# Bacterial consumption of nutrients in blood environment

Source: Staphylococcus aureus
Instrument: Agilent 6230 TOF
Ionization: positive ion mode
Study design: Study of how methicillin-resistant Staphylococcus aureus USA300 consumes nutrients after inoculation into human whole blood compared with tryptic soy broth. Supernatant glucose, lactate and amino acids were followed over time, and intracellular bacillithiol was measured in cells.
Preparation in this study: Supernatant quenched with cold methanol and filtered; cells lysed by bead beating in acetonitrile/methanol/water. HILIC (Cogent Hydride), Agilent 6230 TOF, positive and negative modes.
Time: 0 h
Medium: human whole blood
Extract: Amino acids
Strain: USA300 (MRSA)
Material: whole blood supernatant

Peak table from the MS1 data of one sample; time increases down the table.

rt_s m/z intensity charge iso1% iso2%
705 352.177 2.1e4 - - -
705 155.128 1.7e4 - - -
705 255.142 1.3e4 - - -
705 151.090 9.2e3 - - -
706 214.089 9.6e3 - - -
707 219.088 2.8e4 - - -
707 238.133 2.7e4 1 27 -
707 351.180 2.5e4 - - -
707 393.202 2.1e4 - - -
707 387.189 1.8e4 - - -
707 545.329 1.8e4 - - -
707 350.328 1.7e4 - - -
707 235.064 1.6e4 - - -
707 293.195 1.5e4 - - -
707 523.340 1.4e4 - - -
707 367.156 1.0e4 - - -
707 215.079 8.9e3 - - -
707 329.193 8.5e3 - - -
709 519.269 1.2e4 - - -
710 485.262 1.5e4 - - -
710 231.148 1.5e4 - - -
710 182.134 1.3e4 - - -
710 541.260 1.3e4 1 49 -
710 361.137 8.4e3 - - -
710 728.407 7.9e3 - - -
711 115.087 4.9e4 - - -
711 513.248 3.7e4 - - -
711 135.104 2.9e4 - - -
711 171.056 2.8e4 - - -
711 681.325 2.3e4 - - -
711 279.206 2.2e4 - - -
711 301.189 2.2e4 - - -
711 323.174 2.1e4 - - -
711 520.257 1.7e4 - - -
711 517.253 1.5e4 - - -
711 849.407 1.3e4 1 58 -
711 71.066 1.2e4 - - -
711 523.256 1.2e4 - - -
711 502.256 1.2e4 - - -
711 682.319 1.1e4 - - -
711 597.276 9.8e3 - - -
711 491.262 9.6e3 - - -
711 605.277 9.2e3 - - -
711 677.336 8.9e3 - - -
711 520.344 8.6e3 - - -
712 509.259 1.5e4 - - -
712 604.293 1.4e4 - - -
712 612.289 1.3e4 - - -
712 688.331 1.2e4 - - -
712 772.368 8.9e3 - - -
712 865.387 8.7e3 - - -
712 780.370 8.5e3 - - -
712 498.266 8.4e3 - - -
712 709.344 8.1e3 - - -
713 343.211 3.7e4 - - -
713 539.300 1.2e4 - - -
713 549.255 1.1e4 - - -
713 717.335 1.0e4 - - -
713 723.348 9.0e3 - - -
713 745.340 8.4e3 - - -
714 533.280 3.4e4 1 32 -
714 555.281 2.2e4 - - -
714 381.173 1.7e4 - - -
714 701.358 1.2e4 1 52 -
714 344.220 1.0e4 - - -
714 363.249 1.0e4 - - -
714 622.299 9.7e3 - - -
714 507.227 8.8e3 - - -
714 585.259 8.6e3 - - -
715 309.169 4.8e4 - - -
715 353.140 1.1e4 - - -
715 698.348 1.1e4 - - -
715 538.258 8.9e3 - - -
715 71.061 8.5e3 - - -
716 530.268 1.4e4 2 46 -
717 310.198 1.5e4 - - -
717 614.311 1.4e4 2 43 -
717 793.336 9.3e3 1 70 -
717 706.332 8.2e3 - - -
718 378.200 1.0e4 - - -
719 611.300 4.0e4 2 51 -
719 863.425 3.6e4 1 40 -
719 543.231 3.0e4 1 35 -
719 535.246 3.0e4 2 50 -
719 375.146 2.7e4 - - -
719 619.286 2.6e4 2 60 -
719 703.329 2.3e4 2 67 -
719 711.318 2.1e4 - - -
719 779.381 2.0e4 2 64 -
719 191.137 1.9e4 - - -
719 1031.508 1.8e4 1 54 -
719 695.842 1.8e4 2 130 -
719 377.176 1.6e4 - - -
719 879.400 1.5e4 - - -
719 787.369 1.5e4 2 69 -
719 561.237 1.3e4 - - -
719 55.052 1.2e4 - - -
719 595.247 1.1e4 - - -
719 399.249 1.1e4 - - -
719 427.161 1.0e4 - - -
719 857.401 1.0e4 - - -
719 1047.480 9.6e3 - - -
719 871.410 9.5e3 - - -
719 863.926 8.6e3 2 169 -
719 808.361 8.0e3 - - -
719 952.392 7.8e3 - - -
720 207.057 4.0e4 - - -
720 505.274 3.9e4 2 40 -
720 513.259 3.7e4 1 26 -
720 524.253 3.4e4 2 51 -
720 477.275 3.1e4 1 25 -
720 499.238 2.7e4 1 35 -
720 527.757 2.4e4 - - -
720 188.140 2.3e4 - - -
720 56.050 2.1e4 - - -
720 232.108 1.9e4 - - -
720 689.322 1.9e4 1 42 -
720 608.292 1.7e4 2 49 -
720 331.161 1.5e4 - - -
720 700.320 1.5e4 2 56 -
720 532.239 1.5e4 2 54 -
720 285.124 1.5e4 - - -
720 667.338 1.5e4 - - -
720 616.282 1.4e4 2 58 -
720 353.143 1.4e4 - - -
720 502.265 1.4e4 - - -
720 692.332 1.3e4 - - -
720 521.244 1.3e4 - - -
720 495.249 1.2e4 - - -
720 705.296 1.2e4 - - -
720 461.290 1.1e4 - - -
720 557.262 1.0e4 - - -
720 432.231 1.0e4 - - -
720 627.276 1.0e4 - - -
720 763.329 1.0e4 - - -
720 640.285 1.0e4 - - -
720 818.360 9.9e3 1 62 -
720 776.370 9.8e3 - - -
720 991.463 9.6e3 2 86 -
720 999.425 9.5e3 - - -
720 724.323 9.4e3 - - -
720 784.362 9.4e3 - - -
720 732.316 9.3e3 - - -
720 513.759 9.2e3 - - -
720 663.239 9.2e3 - - -
720 629.297 9.2e3 - - -
720 753.308 8.9e3 - - -
720 881.379 8.9e3 - - -
720 587.279 8.6e3 - - -
720 462.218 8.5e3 - - -
720 564.231 8.2e3 - - -
720 816.352 8.2e3 - - -
720 965.468 8.2e3 - - -
720 824.331 7.9e3 - - -
720 733.313 7.9e3 - - -
720 226.112 7.8e3 - - -
720 1086.485 7.7e3 - - -
721 61.030 4.3e4 - - -
721 61.055 2.9e4 - - -
721 555.290 2.1e4 - - -
721 409.191 1.5e4 - - -
721 187.073 1.4e4 - - -
721 74.061 1.4e4 - - -
721 347.144 1.1e4 - - -
721 417.127 1.0e4 - - -
721 205.156 9.9e3 - - -
721 605.409 8.4e3 - - -
721 718.333 8.3e3 - - -
721 1010.453 8.0e3 2 92 -
722 192.078 4.8e4 - - -
722 208.052 2.2e4 - - -
722 210.121 2.0e4 - - -
722 1002.452 1.2e4 2 101 -
722 624.321 1.1e4 - - -
722 193.098 9.0e3 - - -
722 264.196 8.2e3 - - -
723 114.093 1.7e4 - - -
723 541.249 8.7e3 - - -
723 490.231 8.5e3 - - -
724 712.411 4.8e4 1 45 -
724 291.151 1.5e4 - - -
724 734.390 1.2e4 - - -
724 675.323 8.4e3 - - -
724 222.124 7.7e3 - - -
725 278.215 2.5e4 - - -
725 257.130 2.4e4 - - -
725 408.316 9.5e3 - - -
726 181.099 4.4e4 - - -
726 250.181 1.7e4 - - -
726 406.334 1.7e4 - - -
726 311.144 1.6e4 - - -
726 266.161 1.5e4 - - -
726 158.151 1.5e4 - - -
726 265.181 1.4e4 - - -
726 422.306 1.4e4 - - -
726 360.327 8.0e3 - - -
726 287.108 7.8e3 - - -
726 381.203 7.8e3 - - -
727 181.107 4.3e4 - - -
727 405.116 1.6e4 - - -
727 447.153 1.4e4 - - -
727 196.104 1.2e4 - - -
727 166.129 9.6e3 - - -
727 251.123 9.6e3 - - -
727 429.318 8.3e3 - - -
728 284.140 3.3e4 - - -
728 189.058 2.0e4 - - -
728 103.130 1.5e4 - - -
728 294.683 9.5e3 - - -
728 417.045 9.2e3 - - -
728 346.203 8.5e3 - - -
729 82.998 3.5e4 - - -
729 241.035 3.1e4 - - -
729 108.081 2.6e4 - - -
729 181.065 2.6e4 - - -
729 217.109 1.9e4 - - -
729 182.128 1.5e4 - - -
729 402.201 1.5e4 - - -
729 171.091 1.3e4 - - -
729 385.295 7.7e3 - - -
730 108.043 4.2e4 - - -
730 132.075 3.7e4 - - -
730 118.530 3.4e4 - - -
730 345.694 2.1e4 - - -
730 166.093 1.6e4 - - -
730 68.997 1.3e4 - - -
730 391.084 1.1e4 - - -
731 109.524 2.9e4 - - -
731 76.029 2.8e4 - - -
731 123.568 2.7e4 - - -
731 89.009 1.9e4 - - -
731 322.192 1.7e4 - - -
731 118.032 1.6e4 - - -
731 293.161 1.3e4 - - -
731 239.116 1.1e4 - - -
731 68.021 1.1e4 - - -
731 181.992 9.9e3 - - -
731 126.568 8.8e3 - - -
731 349.180 8.2e3 - - -
732 182.990 3.0e4 - - -
732 316.171 2.7e4 2 37 -
732 224.016 2.4e4 - - -
732 255.143 2.3e4 - - -
732 211.090 2.0e4 - - -
732 141.961 1.8e4 - - -
732 240.032 1.0e4 - - -
732 82.504 8.5e3 - - -
733 169.083 3.9e4 - - -
733 299.049 2.4e4 - - -
733 232.110 2.4e4 - - -
733 215.098 2.3e4 - - -
733 74.527 2.3e4 - - -
733 74.033 2.3e4 - - -
733 233.114 2.1e4 - - -
733 304.165 1.7e4 - - -
733 155.597 1.7e4 - - -
733 353.127 1.7e4 - - -
733 409.192 1.3e4 - - -
733 310.197 1.3e4 - - -
733 105.997 1.2e4 - - -
733 149.583 1.2e4 - - -
733 329.968 1.1e4 - - -
733 212.092 7.8e3 - - -
734 226.016 3.7e4 - - -
734 151.036 3.1e4 - - -
734 129.024 2.6e4 - - -
734 228.013 1.5e4 - - -
734 303.034 1.4e4 - - -
734 114.057 1.2e4 - - -
734 186.987 1.2e4 - - -
734 67.522 1.2e4 - - -
734 305.155 1.1e4 - - -
734 194.060 1.1e4 - - -
735 112.019 3.1e4 - - -
735 184.988 2.8e4 - - -
735 195.125 2.3e4 - - -
735 159.013 1.9e4 - - -
735 196.555 1.3e4 - - -
735 273.114 1.2e4 - - -
735 142.115 1.0e4 - - -
735 143.961 9.3e3 - - -
735 375.088 8.9e3 - - -
736 298.013 3.4e4 - - -
736 126.507 1.8e4 - - -
736 193.557 1.3e4 - - -
736 185.600 1.3e4 - - -
736 113.039 1.0e4 - - -
736 172.117 9.4e3 - - -
736 92.992 9.4e3 - - -
737 197.113 4.1e4 - - -
737 256.991 2.5e4 - - -
737 213.568 1.9e4 - - -
737 144.996 1.7e4 - - -
737 200.044 1.6e4 - - -
737 262.116 1.5e4 - - -
737 373.067 1.4e4 - - -
737 135.515 1.3e4 - - -
737 391.076 1.2e4 - - -
737 164.536 1.1e4 - - -
737 191.546 1.0e4 - - -
737 479.300 9.2e3 - - -
738 263.093 2.4e4 - - -
738 211.084 2.1e4 - - -
738 130.004 1.9e4 - - -
738 179.540 1.6e4 - - -
738 295.154 1.3e4 - - -
738 159.097 9.1e3 - - -
738 219.115 8.8e3 - - -
738 136.014 8.6e3 - - -
738 205.564 8.4e3 - - -
739 176.042 4.6e4 - - -
739 283.102 2.4e4 - - -
739 144.607 2.4e4 - - -
739 233.112 1.9e4 - - -
739 288.205 1.8e4 - - -
739 188.057 1.8e4 - - -
739 176.552 1.7e4 - - -
739 216.093 1.7e4 - - -
739 284.139 1.6e4 - - -
739 285.120 1.4e4 - - -
739 375.695 9.0e3 - - -
739 281.001 8.9e3 - - -
739 266.171 8.1e3 - - -
739 241.205 7.9e3 - - -
739 393.668 7.8e3 - - -
740 135.015 4.2e4 - - -
740 151.071 3.6e4 - - -
740 260.199 3.5e4 - - -
740 345.226 3.5e4 2 47 -
740 169.077 3.2e4 - - -
740 164.037 3.1e4 - - -
740 256.986 2.6e4 - - -
740 75.014 2.5e4 - - -
740 155.529 2.5e4 - - -
740 317.037 2.2e4 - - -
740 217.104 1.8e4 - - -
740 282.039 1.3e4 - - -
740 167.088 1.1e4 - - -
740 218.077 7.7e3 - - -
741 130.603 4.0e4 - - -
741 205.056 3.3e4 - - -
741 215.095 2.1e4 - - -
741 167.534 1.9e4 - - -
741 147.007 1.7e4 - - -
741 274.191 1.5e4 - - -
741 163.582 1.3e4 - - -
741 208.561 1.3e4 - - -
741 185.553 1.2e4 - - -
742 179.098 4.3e4 - - -
742 61.031 4.0e4 - - -
742 181.095 3.3e4 - - -
742 263.088 2.7e4 - - -
742 151.114 2.2e4 - - -
742 246.121 2.1e4 - - -
742 295.208 1.3e4 - - -
742 689.435 1.0e4 - - -
742 150.517 9.3e3 - - -
742 344.051 8.0e3 - - -
743 159.018 2.0e4 - - -
743 279.189 1.9e4 - - -
743 149.579 1.2e4 - - -
743 142.069 1.1e4 - - -
743 240.154 9.0e3 - - -
743 133.559 8.7e3 - - -
744 134.058 2.8e4 - - -
744 144.106 1.8e4 - - -
744 237.011 1.4e4 - - -
744 304.163 1.3e4 - - -
744 267.139 1.2e4 - - -
744 196.112 8.9e3 - - -
744 128.951 8.1e3 - - -
744 212.634 7.9e3 - - -
745 203.060 4.0e4 - - -
745 193.059 3.8e4 - - -
745 163.518 3.2e4 - - -
745 205.051 3.0e4 - - -
745 134.496 2.2e4 - - -
745 157.025 1.9e4 - - -
745 200.048 1.7e4 - - -
745 158.578 1.5e4 - - -
745 113.982 1.4e4 - - -
745 182.121 1.1e4 - - -
745 249.014 1.1e4 - - -
745 117.570 1.0e4 - - -
745 319.147 9.6e3 - - -
746 221.561 4.2e4 - - -
746 142.564 4.1e4 - - -
746 258.067 3.6e4 - - -
746 317.132 3.5e4 - - -
746 204.545 3.2e4 - - -
746 300.116 3.0e4 - - -
746 214.921 2.5e4 - - -
746 372.032 2.0e4 - - -
746 137.068 1.9e4 - - -
746 272.087 1.9e4 - - -
746 147.003 1.8e4 - - -
746 130.084 1.7e4 - - -
746 262.112 1.7e4 - - -
746 222.075 1.4e4 - - -
746 296.976 1.4e4 - - -
